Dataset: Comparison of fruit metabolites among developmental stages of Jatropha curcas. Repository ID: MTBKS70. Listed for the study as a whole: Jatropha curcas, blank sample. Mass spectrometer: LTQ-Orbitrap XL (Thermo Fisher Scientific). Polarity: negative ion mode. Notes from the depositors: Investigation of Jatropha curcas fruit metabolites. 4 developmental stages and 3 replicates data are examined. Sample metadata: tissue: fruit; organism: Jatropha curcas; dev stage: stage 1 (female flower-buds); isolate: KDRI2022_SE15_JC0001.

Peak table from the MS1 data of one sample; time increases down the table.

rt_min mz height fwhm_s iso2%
26.19 483.199 8.5e5 12 26
26.19 343.212 8.3e5 28 -
26.19 384.078 2.6e5 124 -
26.19 483.235 2.3e5 9 -
26.19 566.252 2.0e5 16 -
26.22 583.165 4.5e5 9 -
26.22 266.964 3.1e5 64 -
26.22 128.035 2.2e5 197 -
26.22 395.110 1.7e5 336 -
26.22 112.985 1.6e5 198 -
26.25 667.280 7.4e5 11 5
26.25 469.228 6.1e5 9 -
26.25 385.150 2.3e5 9 -
26.28 567.113 7.4e5 11 -
26.28 565.249 7.1e5 16 -
26.28 227.128 2.6e5 16 -
26.28 471.092 1.4e5 7 -
26.34 489.269 9.9e5 9 -
26.34 508.230 2.5e5 9 -
26.34 613.342 2.2e5 9 -
26.34 461.238 2.0e5 14 -
26.34 661.248 1.6e5 41 -
26.34 301.035 1.5e5 11 -
26.37 607.295 2.5e5 12 -
26.40 707.134 8.0e5 11 -
26.40 1415.275 3.6e5 11 35
26.40 261.134 1.8e5 11 -
26.40 299.186 1.7e5 12 -
26.43 315.014 5.6e5 16 -
26.46 493.243 3.5e5 11 -
26.52 568.070 1.1e6 358 -
26.52 349.105 1.0e6 361 -
26.52 408.986 3.9e5 12 -
26.52 660.396 2.6e5 363 -
26.52 547.180 1.5e5 19 -
26.52 441.931 1.4e5 81 -
26.55 1161.087 1.6e5 11 -
26.58 923.483 1.4e5 14 -
26.58 433.149 1.4e5 19 -
26.61 737.358 1.4e5 19 -
26.64 385.149 1.5e5 11 -
26.66 387.165 4.4e5 28 -
26.66 769.384 1.4e5 14 -
26.69 1161.197 3.4e5 46 24
26.69 523.238 2.8e5 14 -
26.69 632.284 1.4e5 12 -
26.72 565.249 7.6e5 9 -
26.72 1179.207 3.7e5 25 27
26.72 589.100 1.8e5 25 -
26.72 783.497 1.5e5 7 -
26.75 580.094 4.1e5 19 -
26.78 507.207 2.9e5 11 -
26.81 623.138 2.5e5 9 -
26.81 495.149 1.4e5 9 -
26.81 821.379 1.4e5 11 -
26.84 365.136 3.0e5 9 -
26.87 447.222 2.7e5 7 -
26.87 113.024 1.8e5 198 -
26.87 483.199 1.8e5 9 -
26.87 636.164 1.6e5 11 -
26.87 796.331 1.6e5 11 -
26.93 613.118 2.4e5 9 -
26.99 101.024 2.5e5 224 -
27.02 629.105 2.7e5 9 23
27.05 394.107 1.1e6 338 -
27.05 440.927 7.4e5 353 -
27.05 438.930 6.6e5 332 -
27.05 442.924 3.6e5 333 -
27.05 528.164 1.5e5 319 -
27.08 698.214 4.3e5 356 -
27.08 599.232 4.0e5 11 -
27.08 1417.290 1.6e5 11 40
27.11 577.285 5.8e5 9 -
27.11 449.274 5.4e5 11 -
27.11 708.142 3.7e5 9 -
27.14 317.066 5.6e5 9 -
27.14 489.232 1.6e5 9 -
27.17 647.269 3.3e5 11 -
27.20 559.274 2.0e5 11 -
27.22 301.035 4.5e5 14 -
27.25 421.207 2.0e5 10 -
27.31 290.124 4.8e5 12 -
27.31 499.196 2.0e5 10 -
27.34 385.149 2.1e5 10 -
27.34 407.191 1.4e5 10 -
27.37 539.248 1.4e5 12 -
27.40 491.227 1.4e5 10 -
27.42 419.133 3.6e5 9 -
27.42 461.107 3.5e5 9 -
27.42 491.284 1.4e5 10 -
27.45 305.160 2.7e5 16 -
27.45 493.227 1.4e5 11 -
27.48 519.243 5.8e5 9 -
27.48 597.290 4.0e5 11 -
27.48 585.232 3.0e5 9 -
27.48 631.238 1.9e5 9 -
27.51 221.962 2.6e5 365 -
27.51 935.077 2.1e5 12 -
27.54 571.050 5.8e5 11 9
27.54 499.196 2.9e5 9 -
27.60 945.447 1.6e5 7 -
27.60 345.170 1.6e5 9 -
27.60 577.285 1.5e5 21 -
27.66 505.227 7.2e5 14 -
27.66 379.139 1.7e5 9 -
27.69 707.134 4.1e5 11 -
27.69 1415.276 2.8e5 9 38
27.69 595.144 2.2e5 9 -
27.69 481.112 1.7e5 11 -
27.69 754.376 1.5e5 9 -
27.75 449.216 2.4e5 11 -
27.75 377.136 1.6e5 14 -
27.78 571.287 4.7e5 120 -
27.81 551.357 5.3e5 11 -
27.81 388.212 3.7e5 11 -
27.81 447.258 2.7e5 25 -
27.81 429.081 1.4e5 16 -
27.84 491.212 4.7e5 7 -
27.87 301.201 3.0e5 11 -
27.87 753.353 2.1e5 11 -
27.93 598.278 3.7e5 9 -
27.93 433.206 2.8e5 11 -
27.96 191.056 4.1e5 817 -
27.99 661.248 1.4e5 36 -
28.02 219.965 4.3e5 360 -
28.02 1179.430 3.3e5 360 -
28.02 1381.270 2.2e5 11 41
28.02 483.243 2.0e5 11 -
28.05 211.133 4.3e5 23 -
28.05 690.131 3.3e5 14 -
28.05 477.233 3.3e5 9 -
28.05 689.410 2.3e5 9 -
28.05 545.128 2.0e5 12 -
28.05 185.118 1.7e5 27 -
28.07 247.154 3.4e5 23 -
28.07 531.281 1.7e5 9 -
28.10 463.123 2.3e5 11 -
28.13 491.212 3.4e5 9 -
28.13 241.108 1.6e5 11 -
28.16 865.295 1.7e5 247 -
28.16 208.063 1.7e5 148 -
28.16 833.356 1.4e5 205 -
28.22 361.186 1.9e5 11 -
28.22 505.228 1.6e5 9 -
28.25 571.070 1.9e5 308 -
28.28 1145.684 6.8e5 360 -
28.28 304.112 2.9e5 358 -
28.28 963.499 1.7e5 63 -
28.28 417.175 1.5e5 11 -
28.31 350.097 2.5e5 358 -
28.34 483.243 1.0e6 9 -
28.34 437.238 2.0e5 9 -
28.40 613.284 3.5e5 9 -
28.40 569.073 2.9e5 356 -
28.40 1006.216 2.6e5 11 -
28.40 1315.224 1.8e5 7 -
28.40 693.084 1.8e5 11 -
28.40 1321.646 1.5e5 175 -
28.49 333.061 5.5e5 9 -
28.49 323.032 2.2e5 9 -
28.49 507.024 1.8e5 12 -
28.49 350.051 1.8e5 11 -
28.49 509.021 1.6e5 9 -
28.49 595.144 1.5e5 9 -
28.52 294.981 1.2e6 16 -
28.52 636.164 3.6e5 9 -
28.52 459.222 2.6e5 9 -
28.52 583.044 1.7e5 11 -
28.52 151.003 1.6e5 12 -
28.55 708.142 2.2e5 11 -
28.55 1147.690 1.8e5 224 -
28.58 414.155 2.6e5 11 -
28.58 573.362 2.0e5 11 -
28.58 501.211 1.4e5 18 -
28.64 208.063 1.7e5 118 -
28.67 659.393 6.7e5 361 -
28.70 1146.687 4.5e5 361 -
28.70 687.394 2.0e5 11 -
28.72 615.373 1.5e5 12 -
28.75 727.389 2.2e5 11 -
28.78 128.035 2.2e5 189 -
28.84 341.196 3.4e5 12 -
28.90 476.277 5.3e5 63 -
28.93 543.279 1.7e5 12 -
28.96 449.274 5.1e5 16 -
28.99 571.086 7.9e5 10 -
28.99 634.148 6.3e5 12 7
28.99 348.035 2.9e5 12 -
28.99 505.008 2.5e5 12 68
28.99 321.016 1.9e5 17 -
29.02 719.347 3.3e5 9 -
29.05 627.277 2.5e5 9 -
29.05 402.227 1.7e5 10 -
29.07 301.034 7.1e5 17 -
29.07 643.237 1.5e5 9 -
29.10 327.217 2.6e5 9 -
29.13 598.278 8.9e5 7 6
29.13 751.373 5.1e5 12 11
29.13 623.282 1.8e5 11 -
29.13 690.131 1.5e5 16 -
29.13 765.129 1.4e5 7 -
29.16 222.956 4.9e5 361 -
29.19 463.209 2.7e5 12 -
29.22 783.400 2.0e5 12 -
29.22 878.446 1.6e5 11 -
29.22 343.212 1.4e5 9 -
29.25 499.290 2.9e5 9 -
29.31 522.218 1.4e5 11 -
29.34 225.113 5.2e5 11 -
29.34 243.123 4.7e5 9 -
29.34 207.102 3.9e5 11 -
29.34 607.250 3.1e5 11 -
29.34 541.300 3.0e5 16 -
29.34 808.331 3.0e5 11 -
29.34 592.231 2.3e5 9 -
29.34 495.199 2.2e5 11 -
29.34 527.321 1.9e5 14 -
29.34 679.191 1.7e5 9 -
29.34 397.186 1.5e5 11 -
29.34 463.092 1.4e5 11 -
29.37 615.373 1.9e5 14 -
29.40 508.266 3.8e5 9 -
29.43 570.067 7.3e5 358 -
29.46 962.496 2.2e5 263 -
29.46 1319.647 2.1e5 160 -
29.52 1449.790 2.5e5 268 -
29.55 379.139 6.3e5 9 -
29.55 445.243 2.1e5 9 -
29.55 491.212 2.0e5 9 -
29.63 543.279 4.5e5 14 -
29.63 1320.651 1.6e5 62 -
29.66 572.064 1.5e5 162 -
29.72 164.950 2.0e5 273 -
29.75 655.441 8.7e5 8 -
29.75 1448.787 3.2e5 151 -
29.75 329.224 2.0e5 12 -
29.83 1178.427 6.2e5 332 -
29.83 1180.433 1.5e5 108 -
29.83 627.277 1.4e5 10 -
29.92 329.232 1.7e5 8 -
29.97 407.264 6.1e5 12 -
30.00 547.186 1.2e6 10 59
30.00 485.311 7.4e5 10 -
30.00 390.212 7.2e5 13 -
30.00 459.222 3.5e5 10 -
30.00 211.134 2.9e5 10 -
30.00 229.144 1.7e5 12 -
30.00 689.483 1.7e5 8 -
30.00 171.102 1.6e5 10 -
30.00 1157.542 1.4e5 13 -
30.03 571.347 3.5e5 15 -
30.03 479.227 3.1e5 8 -
30.03 507.279 1.7e5 10 -
30.03 327.225 1.6e5 13 -
30.06 551.357 7.9e5 8 -
30.11 455.264 8.5e5 10 -
30.11 527.321 2.8e5 19 -
30.14 596.318 8.6e5 9 -
30.14 225.113 6.3e5 10 -
30.17 613.357 5.1e5 15 -
30.17 782.343 4.1e5 55 11
30.17 1049.287 2.0e5 310 -
30.20 591.300 2.4e5 10 -
30.20 653.204 1.8e5 56 75
30.23 152.996 3.7e5 58 -
30.26 329.029 3.7e5 9 -
30.26 479.240 1.8e5 24 -
30.26 867.477 1.4e5 41 -
30.29 543.279 5.1e5 8 -
30.34 737.358 2.7e5 8 -
30.37 334.056 7.9e5 20 -
30.37 565.300 1.7e5 10 -
30.37 271.049 1.6e5 15 -
30.37 1372.748 1.4e5 18 -
30.40 119.050 9.9e5 6 -
30.40 271.054 7.5e5 13 -
30.40 606.124 5.9e5 16 -
30.40 271.052 5.1e5 11 -
30.40 307.037 3.1e5 20 32
30.40 582.105 1.8e5 13 -
30.40 271.073 1.6e5 13 -
30.42 187.040 2.0e5 13 -
30.42 851.173 2.0e5 13 30
30.42 385.053 1.7e5 20 -
30.45 892.237 8.3e5 10 13
30.45 317.066 5.9e5 11 -
30.45 763.097 5.3e5 13 55
30.45 977.371 5.3e5 13 19
30.45 152.007 1.9e5 11 -
30.48 271.055 6.5e5 8 -
30.48 271.066 3.7e5 15 -
30.48 227.071 2.6e5 13 -
30.48 607.311 1.7e5 20 -
30.48 1101.387 1.6e5 13 15
30.48 339.048 1.6e5 16 -
30.48 271.047 1.4e5 15 -
30.50 491.029 4.7e5 18 55
30.50 607.127 1.9e5 16 -
30.50 1371.747 1.7e5 16 -
30.53 643.276 1.6e5 8 -
30.61 596.319 2.2e5 8 -
30.64 535.362 1.8e5 10 -
30.64 563.285 1.5e5 7 -
30.70 1366.646 3.6e5 9 38
30.70 1281.513 3.6e5 9 32
30.70 968.380 3.3e5 10 36
30.70 1152.373 2.4e5 10 85
30.73 591.246 3.5e5 10 -
30.73 237.076 2.6e5 12 -
30.76 563.298 3.2e5 14 32
30.76 590.316 3.0e5 12 -
30.79 876.430 4.6e5 14 -
30.79 545.331 4.3e5 14 -
30.79 152.996 3.8e5 27 -
30.79 961.563 3.7e5 14 18
30.79 609.266 2.0e5 9 -
30.79 747.290 1.4e5 16 75
30.81 423.002 5.1e5 12 -
30.81 653.203 2.3e5 91 -
30.81 125.024 1.5e5 33 -
30.81 867.477 1.4e5 43 -
30.87 569.331 2.1e5 17 -
30.90 301.071 1.0e6 10 -
30.90 325.183 1.9e5 61 -
30.93 439.269 1.5e5 12 -
30.93 790.393 1.5e5 9 -
30.96 479.227 7.0e5 10 -
30.99 152.996 3.4e5 94 -
30.99 479.240 1.4e5 58 -
31.05 394.107 9.2e5 335 -
31.05 435.241 1.8e5 84 -
31.05 266.964 1.7e5 217 -
31.05 373.168 1.5e5 10 -
31.08 782.343 4.7e5 115 -
31.10 411.237 3.2e5 9 -
31.13 509.310 1.4e5 10 -
31.19 1241.258 1.4e5 12 -
31.22 783.347 1.7e5 114 -
31.24 491.029 5.6e5 10 73
31.24 151.003 4.5e5 11 -
31.24 579.105 4.3e5 10 36
31.24 307.037 4.1e5 10 31
31.24 705.302 3.3e5 10 -
31.24 317.066 2.8e5 10 -
31.24 334.056 2.0e5 6 -
31.27 601.300 1.1e6 10 8
31.27 119.050 1.4e5 11 -
31.30 659.472 6.7e5 10 -
31.30 535.362 2.8e5 11 -
31.30 581.295 1.7e5 10 -
31.32 678.341 1.0e6 29 8
31.32 763.474 6.3e5 29 11
31.32 365.209 5.5e5 25 30
31.32 549.201 5.4e5 29 61
31.32 211.133 1.7e5 11 -
31.32 329.238 1.4e5 6 -
31.35 392.228 2.9e5 17 -
31.49 727.331 6.8e5 16 7
31.58 313.034 5.2e5 11 -
31.58 209.118 2.2e5 12 -
31.58 343.212 1.7e5 16 -
31.61 227.128 5.0e5 11 -
31.61 447.259 1.7e5 12 -
31.64 543.055 1.9e5 9 -
31.64 832.403 1.7e5 14 -
31.67 301.071 3.2e5 11 -
31.70 269.045 7.6e5 12 -
31.70 327.217 7.0e5 16 -
31.70 301.201 3.6e5 16 -
31.70 242.176 1.8e5 11 -
31.73 323.186 1.8e5 18 -
31.73 874.414 1.8e5 18 -
31.88 325.201 9.9e5 9 -
31.91 315.050 3.3e5 18 -
31.91 519.258 2.6e5 11 -
31.91 101.024 1.6e5 206 -
31.93 344.978 1.0e6 12 -
31.93 280.982 8.7e5 12 -
31.93 578.308 2.3e5 11 -
32.02 634.148 1.4e5 18 37
32.05 543.279 6.8e5 11 -
32.08 397.258 9.5e5 11 -
32.08 227.128 4.0e5 9 -
32.14 255.159 1.8e5 9 -
32.20 1450.793 1.5e5 93 -
32.23 1115.242 1.4e5 9 -
32.26 593.262 1.6e5 11 -
32.29 611.282 5.8e5 11 -
32.29 465.224 4.6e5 12 -
32.32 536.261 1.7e5 9 -
32.38 492.271 6.4e5 11 -
32.47 395.110 1.7e5 213 -
32.62 729.347 1.4e5 16 -
32.67 674.310 1.0e6 12 7
32.67 545.170 6.8e5 12 61
32.67 361.178 6.2e5 12 -
32.67 651.409 4.5e5 9 -
32.67 388.197 4.4e5 12 -
32.67 759.443 2.9e5 12 -
32.67 363.175 1.8e5 12 -
